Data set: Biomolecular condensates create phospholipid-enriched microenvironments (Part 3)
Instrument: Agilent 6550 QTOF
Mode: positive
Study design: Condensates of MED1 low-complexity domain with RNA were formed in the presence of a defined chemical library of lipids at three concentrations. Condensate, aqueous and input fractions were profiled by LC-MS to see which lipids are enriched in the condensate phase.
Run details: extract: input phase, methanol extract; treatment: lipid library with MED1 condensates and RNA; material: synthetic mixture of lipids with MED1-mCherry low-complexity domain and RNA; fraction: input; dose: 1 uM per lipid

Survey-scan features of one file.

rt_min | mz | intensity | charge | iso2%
17.56 | 487.303 | 2.6e3 | - | -
17.56 | 182.079 | 2.3e3 | - | -
17.56 | 243.936 | 2.0e3 | - | -
17.56 | 286.241 | 1.9e3 | - | -
17.56 | 401.261 | 1.8e3 | - | -
17.57 | 344.226 | 3.9e3 | - | -
17.57 | 232.156 | 3.1e3 | - | -
17.57 | 259.165 | 2.8e3 | - | -
17.57 | 349.233 | 2.4e3 | - | -
17.57 | 193.123 | 2.1e3 | - | -
17.57 | 309.278 | 2.0e3 | - | -
17.59 | 364.181 | 2.4e3 | - | -
17.61 | 285.241 | 3.7e3 | - | -
17.61 | 471.976 | 3.0e3 | - | -
17.61 | 363.286 | 2.4e3 | - | -
17.61 | 529.924 | 2.3e3 | - | -
17.62 | 273.215 | 2.9e3 | - | -
17.62 | 345.200 | 2.6e3 | - | -
17.62 | 387.284 | 2.5e3 | - | -
17.62 | 145.099 | 2.3e3 | - | -
17.62 | 169.122 | 1.9e3 | - | -
17.64 | 235.204 | 2.5e3 | - | -
17.64 | 245.187 | 2.4e3 | - | -
17.64 | 239.089 | 2.2e3 | - | -
17.64 | 415.317 | 2.0e3 | - | -
17.66 | 239.126 | 5.2e3 | - | -
17.66 | 204.120 | 2.8e3 | - | -
17.67 | 365.194 | 2.7e3 | - | -
17.67 | 373.269 | 2.7e3 | - | -
17.67 | 193.083 | 2.5e3 | - | -
17.67 | 331.260 | 2.3e3 | - | -
17.69 | 285.205 | 1.1e4 | - | -
17.69 | 345.238 | 2.9e3 | - | -
17.69 | 253.215 | 2.8e3 | - | -
17.69 | 265.215 | 2.5e3 | - | -
17.69 | 233.190 | 2.4e3 | - | -
17.69 | 275.198 | 2.2e3 | - | -
17.71 | 219.103 | 2.8e3 | - | -
17.71 | 264.246 | 2.6e3 | - | -
17.71 | 207.174 | 2.2e3 | - | -
